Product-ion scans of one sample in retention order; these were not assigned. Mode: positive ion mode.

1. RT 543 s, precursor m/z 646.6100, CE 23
289.252   1 / 646.612   100

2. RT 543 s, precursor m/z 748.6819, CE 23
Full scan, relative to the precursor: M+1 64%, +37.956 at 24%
102.128   11 / 184.073   100 / 563.502   7

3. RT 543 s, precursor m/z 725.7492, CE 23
102.128   100 / 184.073   31 / 327.227   31 / 373.017   17 / 404.011   16 / 534.384   16 / 552.186   18 / 627.535   23 / 650.231   19 / 666.482   26

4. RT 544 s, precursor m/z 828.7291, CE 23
184.073   100 / 202.077   3 / 649.668   7

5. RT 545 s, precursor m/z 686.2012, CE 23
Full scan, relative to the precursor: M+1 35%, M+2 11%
202.078   22 / 355.069   36 / 356.071   22 / 357.068   33 / 359.029   25 / 361.026   25 / 429.088   56 / 430.090   51 / 431.087   100 / 587.500   21

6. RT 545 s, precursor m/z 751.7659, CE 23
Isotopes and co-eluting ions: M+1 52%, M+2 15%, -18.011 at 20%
88.112   27 / 184.073   100 / 202.078   32 / 283.982   10 / 361.273   11 / 382.781   7 / 414.190   8 / 516.865   7 / 601.474   8 / 650.645   8

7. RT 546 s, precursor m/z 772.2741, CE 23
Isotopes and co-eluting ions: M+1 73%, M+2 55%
149.045   15 / 184.073   100 / 202.078   11 / 221.084   63 / 225.043   23 / 239.095   75 / 281.052   10 / 295.103   78 / 299.062   32 / 369.122   72

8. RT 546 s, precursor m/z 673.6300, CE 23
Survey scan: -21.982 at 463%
133.086   1 / 134.957   1 / 202.077   2 / 262.252   1 / 315.268   1 / 341.305   2 / 389.305   1 / 673.631   100

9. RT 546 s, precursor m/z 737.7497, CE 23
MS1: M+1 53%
102.128   32 / 118.917   22 / 184.073   55 / 202.078   100 / 339.284   25 / 424.918   22 / 428.139   22 / 526.979   23 / 571.294   23 / 720.656   26

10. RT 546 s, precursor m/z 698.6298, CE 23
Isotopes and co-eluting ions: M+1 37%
102.128   17 / 202.077   6 / 221.084   4 / 239.095   4 / 295.103   5 / 369.122   3 / 492.827   2 / 579.537   2 / 601.513   3 / 698.624   100

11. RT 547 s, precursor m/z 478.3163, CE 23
74.050   24 / 144.955   23 / 170.213   24 / 181.961   21 / 202.078   100 / 227.915   21 / 232.783   25

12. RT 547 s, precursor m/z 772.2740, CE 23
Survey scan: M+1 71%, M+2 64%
184.073   100 / 202.078   10 / 221.085   14 / 239.095   16 / 295.103   17 / 296.104   9 / 297.100   9 / 369.123   10 / 370.123   9 / 371.120   12

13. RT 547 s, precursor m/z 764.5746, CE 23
85.101   5 / 102.128   100 / 103.131   4 / 184.073   35 / 185.077   4 / 202.078   16 / 557.476   4 / 579.528   5 / 607.390   8 / 663.451   19

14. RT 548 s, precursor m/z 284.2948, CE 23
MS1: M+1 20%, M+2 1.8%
202.078   1 / 284.295   100

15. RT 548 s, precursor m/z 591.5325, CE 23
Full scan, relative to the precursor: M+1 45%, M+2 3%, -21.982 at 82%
202.078   1 / 591.532   100

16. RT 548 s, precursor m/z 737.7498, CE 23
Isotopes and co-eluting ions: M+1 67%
134.895   22 / 141.915   21 / 184.074   93 / 202.078   100 / 231.289   25 / 245.790   23 / 456.459   24 / 473.761   21 / 646.876   24

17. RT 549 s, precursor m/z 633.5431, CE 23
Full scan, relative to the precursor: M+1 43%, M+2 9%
202.077   1 / 633.542   100

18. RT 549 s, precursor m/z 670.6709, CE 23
102.128   67 / 137.830   20 / 202.078   78 / 301.211   35 / 369.301   17 / 481.426   26 / 482.428   63 / 510.458   100 / 573.483   24

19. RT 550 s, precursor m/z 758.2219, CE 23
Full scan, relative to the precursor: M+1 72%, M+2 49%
102.128   18 / 184.073   64 / 202.077   20 / 281.050   26 / 299.062   100 / 355.070   35 / 359.029   33 / 415.037   34 / 429.089   53 / 503.108   49

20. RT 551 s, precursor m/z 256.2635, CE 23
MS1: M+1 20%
256.186   1 / 256.263   100

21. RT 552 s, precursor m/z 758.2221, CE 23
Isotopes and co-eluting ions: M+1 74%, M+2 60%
184.073   100 / 202.078   18 / 299.062   55 / 300.062   30 / 355.070   22 / 356.070   21 / 416.037   17 / 429.090   19 / 430.089   25 / 504.107   21

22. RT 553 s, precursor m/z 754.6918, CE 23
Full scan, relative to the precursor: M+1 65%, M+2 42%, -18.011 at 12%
102.128   100 / 119.061   9 / 157.146   8 / 184.073   33 / 202.078   31 / 203.083   10

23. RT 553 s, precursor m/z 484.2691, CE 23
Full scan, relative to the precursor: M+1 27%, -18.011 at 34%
61.973   9 / 129.168   10 / 133.086   12 / 202.077   22 / 218.843   8 / 384.003   9 / 399.177   15 / 462.854   8 / 467.359   13 / 484.274   100

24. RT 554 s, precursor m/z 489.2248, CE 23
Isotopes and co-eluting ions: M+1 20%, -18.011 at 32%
140.170   1 / 185.903   1 / 192.197   2 / 202.078   7 / 235.952   1 / 258.879   1 / 377.189   2 / 418.996   3 / 433.250   3 / 489.225   100

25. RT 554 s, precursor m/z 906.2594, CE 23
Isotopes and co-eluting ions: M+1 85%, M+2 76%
221.084   30 / 225.044   16 / 239.095   29 / 299.062   38 / 355.070   100 / 356.070   58 / 359.028   31 / 360.029   15 / 429.089   88 / 430.089   59

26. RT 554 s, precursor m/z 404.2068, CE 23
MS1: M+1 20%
154.041   23 / 181.914   19 / 202.077   100 / 203.956   19

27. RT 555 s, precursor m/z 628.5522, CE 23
93.975   18 / 188.773   19 / 202.078   100 / 346.905   19 / 395.172   21 / 431.855   17 / 534.830   19

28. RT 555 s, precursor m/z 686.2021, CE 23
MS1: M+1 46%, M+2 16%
202.077   22 / 355.070   37 / 356.070   19 / 357.068   33 / 359.028   20 / 361.026   20 / 429.089   52 / 430.089   39 / 431.086   100 / 587.500   20

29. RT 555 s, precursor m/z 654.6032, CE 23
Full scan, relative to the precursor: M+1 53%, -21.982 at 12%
202.077   100 / 231.106   34 / 245.747   31 / 367.318   40 / 433.894   32 / 552.059   36 / 619.562   61 / 654.608   91

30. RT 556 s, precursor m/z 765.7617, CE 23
102.128   55 / 103.131   6 / 184.073   100 / 202.077   12 / 608.394   4 / 664.460   9

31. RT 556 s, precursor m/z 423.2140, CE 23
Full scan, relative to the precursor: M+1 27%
69.088   2 / 89.060   2 / 134.960   2 / 140.178   2 / 202.077   7 / 301.961   2 / 423.214   100

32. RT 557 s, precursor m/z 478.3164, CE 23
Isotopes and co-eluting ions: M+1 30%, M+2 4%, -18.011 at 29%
64.918   35 / 95.031   29 / 202.078   100 / 215.801   28 / 269.798   28 / 367.905   35

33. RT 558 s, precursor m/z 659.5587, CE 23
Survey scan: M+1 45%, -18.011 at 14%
73.925   2 / 96.055   2 / 158.065   2 / 202.078   11 / 411.837   2 / 481.367   2 / 612.275   2 / 659.557   100

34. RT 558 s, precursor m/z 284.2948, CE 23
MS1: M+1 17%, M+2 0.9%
202.078   1 / 284.295   100

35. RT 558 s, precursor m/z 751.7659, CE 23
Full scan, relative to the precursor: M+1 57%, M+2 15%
88.112   32 / 107.140   9 / 184.073   100 / 202.078   27 / 203.081   14 / 526.821   9 / 632.633   35 / 677.257   10

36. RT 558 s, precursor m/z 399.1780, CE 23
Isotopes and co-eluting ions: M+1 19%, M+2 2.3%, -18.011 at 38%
190.883   15 / 202.077   100 / 210.839   15 / 244.231   18 / 302.909   15

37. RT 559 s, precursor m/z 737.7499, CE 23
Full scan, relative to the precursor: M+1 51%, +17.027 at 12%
88.112   44 / 88.974   32 / 184.024   31 / 184.074   100 / 198.988   29 / 202.078   92 / 246.135   34 / 249.854   33 / 491.956   33 / 531.867   35

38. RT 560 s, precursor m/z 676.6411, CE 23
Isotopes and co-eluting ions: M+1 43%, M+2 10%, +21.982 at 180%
202.078   4 / 264.269   100 / 265.271   7 / 278.284   7 / 326.286   13 / 614.624   10 / 658.636   5 / 676.641   45

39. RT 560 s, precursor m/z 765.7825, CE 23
102.128   37 / 103.131   3 / 184.073   100 / 202.078   12 / 608.394   3 / 664.456   8

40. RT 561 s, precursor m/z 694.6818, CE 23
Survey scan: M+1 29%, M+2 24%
79.929   25 / 159.832   22 / 202.077   100 / 264.268   97 / 373.334   25 / 375.711   21 / 496.369   23 / 579.539   24 / 632.634   56 / 676.641   23

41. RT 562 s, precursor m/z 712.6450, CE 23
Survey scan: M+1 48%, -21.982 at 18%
88.112   13 / 136.036   8 / 202.078   41 / 369.761   8 / 479.528   7 / 620.718   7 / 712.638   100

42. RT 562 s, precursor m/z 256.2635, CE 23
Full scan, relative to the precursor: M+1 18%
256.263   100

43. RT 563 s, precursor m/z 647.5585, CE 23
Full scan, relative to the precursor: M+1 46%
647.559   100

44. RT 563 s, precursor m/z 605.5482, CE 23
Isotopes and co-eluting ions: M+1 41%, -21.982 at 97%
202.078   1 / 605.548   100

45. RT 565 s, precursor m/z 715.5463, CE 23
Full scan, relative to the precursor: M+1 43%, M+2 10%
90.977   4 / 202.078   5 / 363.287   4 / 647.559   100 / 648.563   4 / 715.548   25

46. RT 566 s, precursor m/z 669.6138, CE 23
104.067   6 / 202.078   16 / 329.243   100 / 363.287   8 / 397.330   8 / 403.280   32 / 481.425   20 / 509.456   26 / 597.988   6 / 645.587   6

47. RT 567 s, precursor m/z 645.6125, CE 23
77.057   21 / 80.937   22 / 202.078   100 / 217.993   22 / 533.030   22 / 535.800   25 / 628.244   24

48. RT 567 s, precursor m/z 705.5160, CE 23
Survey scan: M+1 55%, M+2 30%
80.948   100 / 184.074   10 / 341.841   3 / 627.411   3 / 647.560   46

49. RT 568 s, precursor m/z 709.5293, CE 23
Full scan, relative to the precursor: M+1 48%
82.945   4 / 323.225   16 / 341.237   21 / 379.252   6 / 397.261   4 / 663.523   100 / 709.530   11

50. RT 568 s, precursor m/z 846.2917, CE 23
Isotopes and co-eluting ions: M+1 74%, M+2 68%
184.073   68 / 221.084   60 / 225.043   41 / 239.095   100 / 281.052   17 / 295.103   97 / 299.063   33 / 313.115   20 / 369.122   79 / 661.613   17

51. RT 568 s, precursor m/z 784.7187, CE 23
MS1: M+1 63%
88.936   11 / 102.128   100 / 184.073   72 / 186.221   11 / 195.236   14 / 202.089   24 / 207.998   57 / 335.179   11 / 363.212   13 / 648.560   15

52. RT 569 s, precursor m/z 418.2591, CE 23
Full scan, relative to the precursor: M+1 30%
53.839   100 / 82.435   75 / 90.613   82 / 94.665   79 / 118.529   67 / 130.859   75 / 145.304   72 / 146.517   67 / 238.667   73 / 263.774   69

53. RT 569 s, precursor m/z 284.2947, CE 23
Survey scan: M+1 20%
284.295   100

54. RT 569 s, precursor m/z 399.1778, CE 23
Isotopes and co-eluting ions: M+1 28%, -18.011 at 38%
116.107   2 / 134.117   2 / 183.175   1 / 380.351   1 / 381.357   1 / 394.265   1 / 399.178   100

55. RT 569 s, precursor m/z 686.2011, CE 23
267.269   17 / 355.070   28 / 356.070   16 / 357.068   34 / 359.030   18 / 361.026   19 / 429.089   49 / 430.089   34 / 431.087   100 / 587.500   17

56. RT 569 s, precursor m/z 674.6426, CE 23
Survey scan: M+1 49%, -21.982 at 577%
133.086   1 / 674.641   100

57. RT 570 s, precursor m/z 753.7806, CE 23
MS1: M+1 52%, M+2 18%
98.932   17 / 102.128   87 / 126.150   14 / 184.073   100 / 207.845   15 / 242.052   18 / 424.196   15 / 450.974   15 / 634.648   22 / 724.688   16

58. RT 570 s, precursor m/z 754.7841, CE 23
102.128   100 / 184.074   16 / 291.942   6 / 428.058   5 / 435.140   5 / 641.635   7

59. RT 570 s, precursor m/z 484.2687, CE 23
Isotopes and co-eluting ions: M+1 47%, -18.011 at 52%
82.969   11 / 127.159   9 / 133.086   16 / 225.278   9 / 399.178   21 / 467.359   20 / 484.274   100

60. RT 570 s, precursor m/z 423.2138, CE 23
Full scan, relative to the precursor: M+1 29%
104.111   2 / 128.946   2 / 133.086   2 / 271.098   2 / 271.710   2 / 423.214   100

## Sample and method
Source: Homo sapiens
MS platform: Thermo Orbitrap Exploris 240
Preparation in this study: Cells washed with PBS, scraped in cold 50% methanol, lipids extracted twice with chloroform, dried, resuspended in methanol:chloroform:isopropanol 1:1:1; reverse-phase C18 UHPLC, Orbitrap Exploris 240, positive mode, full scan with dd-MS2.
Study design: Human fibroblasts were infected with HCMV or mock-infected and fed a deuterium-labeled LPC(17:0) tracer or ethanol vehicle. Lipids were extracted at 24, 48 and 72 hours post infection to measure PC synthesis via the Lands cycle.
Material: cultured fibroblast cells
Strain: HFF-hTERT fibroblasts
Time: 24 hours post infection
Treatment: HCMV infection (TB40/E-GFP)
Project: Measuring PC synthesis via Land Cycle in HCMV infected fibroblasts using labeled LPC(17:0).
